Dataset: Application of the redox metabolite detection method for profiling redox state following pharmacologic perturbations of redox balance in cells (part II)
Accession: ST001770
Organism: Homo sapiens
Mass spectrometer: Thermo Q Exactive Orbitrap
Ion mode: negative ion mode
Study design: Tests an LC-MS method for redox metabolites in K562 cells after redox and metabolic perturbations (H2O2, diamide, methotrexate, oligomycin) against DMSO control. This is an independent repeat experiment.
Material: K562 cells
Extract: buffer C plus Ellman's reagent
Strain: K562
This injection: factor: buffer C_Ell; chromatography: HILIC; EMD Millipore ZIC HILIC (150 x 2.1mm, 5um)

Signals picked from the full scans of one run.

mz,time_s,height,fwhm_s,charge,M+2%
206.163,106,4.8e5,13,-,-
297.244,106,4.7e5,6,-,-
761.551,106,4.5e5,23,-,-
522.922,106,4.1e5,11,-,-
673.485,106,4.0e5,12,-,-
265.029,106,3.6e5,6,-,-
688.497,106,3.4e5,13,-,-
689.479,106,2.9e5,11,-,-
698.561,106,2.9e5,11,-,-
277.145,106,2.8e5,11,-,-
407.166,106,2.3e5,4,-,-
257.990,106,2.1e5,8,-,-
382.998,106,2.0e5,8,-,-
697.485,106,1.6e5,10,-,-
253.217,107,9.2e5,11,1,-
241.218,107,8.7e5,12,1,-
260.992,107,7.3e5,11,-,-
276.988,107,5.7e5,11,-,-
279.233,107,3.5e5,13,-,-
528.273,107,7.4e4,8,-,-
391.025,108,9.9e5,8,1,96
818.973,108,8.1e5,8,-,-
224.002,108,7.7e5,6,-,-
290.991,108,6.1e5,8,-,-
271.228,108,5.6e5,6,-,-
121.030,108,4.9e5,28,-,-
823.586,108,4.6e5,19,-,-
305.019,108,4.4e5,9,-,-
168.966,108,3.6e5,11,-,-
209.987,108,3.5e5,11,-,-
377.009,108,3.4e5,6,-,-
485.993,108,2.9e5,8,-,-
267.233,108,2.9e5,13,-,-
599.322,108,2.9e5,9,-,-
91.176,108,2.9e5,19,-,-
506.979,108,2.7e5,7,-,-
259.984,108,2.7e5,8,-,-
105.751,108,2.1e5,11,-,-
293.645,108,2.0e5,6,-,-
416.948,108,2.0e5,8,-,-
289.024,108,2.0e5,8,-,-
672.500,108,1.9e5,14,-,-
269.212,108,1.8e5,11,-,-
317.990,109,9.1e5,10,-,-
422.974,110,5.8e5,8,-,-
408.953,110,5.3e5,8,-,-
239.060,110,4.8e5,18,-,-
435.253,110,4.6e5,13,-,-
123.999,110,3.6e5,13,-,-
151.981,110,3.3e5,11,-,-
365.015,110,3.3e5,10,-,-
322.998,110,3.1e5,6,-,-
223.029,110,3.0e5,18,-,-
343.261,110,2.8e5,8,-,-
185.969,110,2.6e5,11,-,-
426.987,110,2.5e5,6,-,-
324.092,110,2.5e5,5,-,-
508.906,110,2.4e5,4,-,-
383.008,110,2.3e5,7,-,-
294.180,110,2.0e5,6,-,-
295.228,110,1.8e5,3,-,-
337.013,110,1.7e5,8,-,-
481.314,110,1.6e5,6,-,-
313.239,110,1.6e5,6,-,-
251.013,110,1.6e5,11,-,-
239.140,110,1.5e5,6,-,-
235.134,110,1.4e5,6,-,-
598.310,110,1.3e5,4,-,-
244.003,110,1.1e5,8,-,-
478.294,111,3.5e5,13,-,-
582.343,112,9.3e5,15,1,-
349.978,112,8.5e5,8,-,-
584.358,112,8.4e5,15,1,-
849.610,112,5.2e5,21,-,-
251.483,112,2.9e5,6,-,-
354.102,112,2.7e5,10,-,-
437.268,112,2.3e5,6,-,-
616.474,112,2.1e5,29,-,-
551.956,112,2.1e5,8,-,-
597.306,112,2.1e5,8,-,-
422.231,112,2.1e5,4,-,-
503.974,112,1.9e5,6,-,-
105.046,112,1.8e5,36,-,-
524.300,112,1.8e5,13,-,-
337.206,112,1.5e5,3,-,-
410.240,112,1.4e5,8,-,-
351.128,112,1.3e5,6,-,-
522.284,112,1.3e5,13,-,-
261.995,112,1.3e5,4,-,-
433.236,112,1.2e5,11,-,-
462.299,112,1.1e5,8,-,-
570.343,112,1.0e5,4,-,-
481.236,112,9.5e4,6,-,-
630.344,112,9.0e4,6,-,-
393.770,112,8.7e4,7,-,-
436.284,113,3.4e5,13,-,-
457.237,113,2.9e5,11,-,-
332.975,113,2.0e5,8,-,-
407.222,113,1.1e5,6,-,-
604.328,113,1.1e5,11,-,-
185.155,114,8.2e5,11,-,-
764.570,114,6.8e5,45,-,-
480.310,114,3.8e5,17,-,-
367.065,114,3.4e5,6,-,-
639.902,114,3.2e5,11,1,-
452.279,114,3.0e5,11,-,-
236.484,114,2.2e5,5,-,-
273.133,114,2.0e5,6,-,-
272.124,114,2.0e5,8,-,-
674.489,114,1.9e5,19,-,-
320.102,114,1.9e5,8,-,-
483.170,114,1.8e5,4,-,-
515.991,114,1.6e5,4,-,-
329.234,114,1.5e5,10,-,-
464.315,114,1.4e5,11,-,-
335.223,114,1.2e5,11,-,-
323.081,114,1.1e5,8,-,-
479.297,114,1.0e5,8,-,-
474.134,114,9.4e4,8,-,-
258.008,116,8.8e5,6,-,-
365.118,116,2.3e5,8,-,-
257.982,116,1.5e5,8,-,-
332.985,116,1.2e5,5,-,-
333.593,117,4.5e5,13,-,-
409.237,117,3.5e5,20,-,-
301.072,117,2.1e5,6,-,-
369.313,117,1.9e5,11,-,-
376.973,117,1.8e5,8,-,-
337.094,117,1.7e5,9,-,-
356.078,117,1.6e5,6,-,-
337.239,117,1.5e5,4,-,-
273.478,117,1.2e5,4,-,-
426.969,117,1.2e5,6,-,-
333.207,117,9.8e4,6,-,-
528.294,117,9.6e4,8,-,-
418.078,118,1.5e5,11,-,-
192.061,119,8.6e5,11,-,-
689.176,119,7.3e5,8,1,-
806.596,119,7.1e5,58,-,-
354.962,119,5.4e5,9,-,-
74.134,119,4.1e5,8,-,-
554.312,119,2.8e5,11,-,-
112.052,119,2.5e5,19,-,-
765.573,119,2.2e5,15,-,-
401.266,119,2.2e5,6,-,-
71.991,119,1.8e5,8,-,-
355.074,120,8.6e5,11,-,-
544.179,120,1.7e5,6,-,-
74.005,121,5.4e5,11,-,-
74.135,121,4.8e5,8,-,-
83.274,121,4.1e5,8,-,-
230.997,121,3.0e5,9,-,-
356.959,121,3.0e5,10,-,-
229.959,122,9.7e5,11,-,-
396.088,122,3.5e5,10,-,-
243.992,122,2.5e5,5,-,-
778.565,123,2.7e5,24,-,-
305.097,123,2.3e5,9,-,-
289.088,123,2.2e5,8,-,-
433.049,123,2.1e5,8,-,-
530.070,123,2.0e5,12,-,-
315.081,123,1.5e5,10,-,-
395.066,123,1.3e5,9,-,-
250.145,123,1.2e5,4,-,-
371.066,123,1.1e5,5,-,-
454.969,123,1.1e5,5,-,-
675.384,123,1.1e5,6,-,-
641.214,124,6.1e5,6,1,17
341.282,124,4.2e5,10,1,-
242.176,125,6.4e5,9,1,-
229.135,125,4.0e5,5,-,-
430.145,125,3.0e5,7,-,-
351.034,125,2.8e5,6,1,-
874.624,125,2.8e5,39,1,-
767.533,125,2.8e5,21,-,-
258.008,125,2.6e5,7,-,-
347.244,125,2.6e5,7,1,-
344.027,125,2.3e5,7,-,-
870.591,125,1.5e5,32,-,-
517.989,125,1.5e5,11,-,-
261.946,125,1.4e5,9,-,-
294.180,125,1.3e5,3,-,-
233.093,125,1.2e5,4,-,-
672.500,125,1.2e5,4,-,-
449.187,125,1.0e5,3,-,-
221.155,125,9.1e4,3,-,-
671.468,125,8.3e4,13,-,-
334.017,125,8.3e4,4,-,-
239.129,125,8.1e4,4,-,-
277.018,125,7.7e4,5,-,-
542.346,125,7.5e4,21,-,-
524.299,125,6.9e4,4,-,-
275.008,125,6.7e4,4,-,-
351.978,125,6.3e4,9,-,-
279.000,125,6.2e4,6,-,-
604.326,125,6.1e4,4,-,-
313.120,125,6.1e4,9,-,-
457.237,125,6.1e4,6,-,-
698.562,126,7.9e4,11,-,-
197.996,127,5.1e5,9,-,-
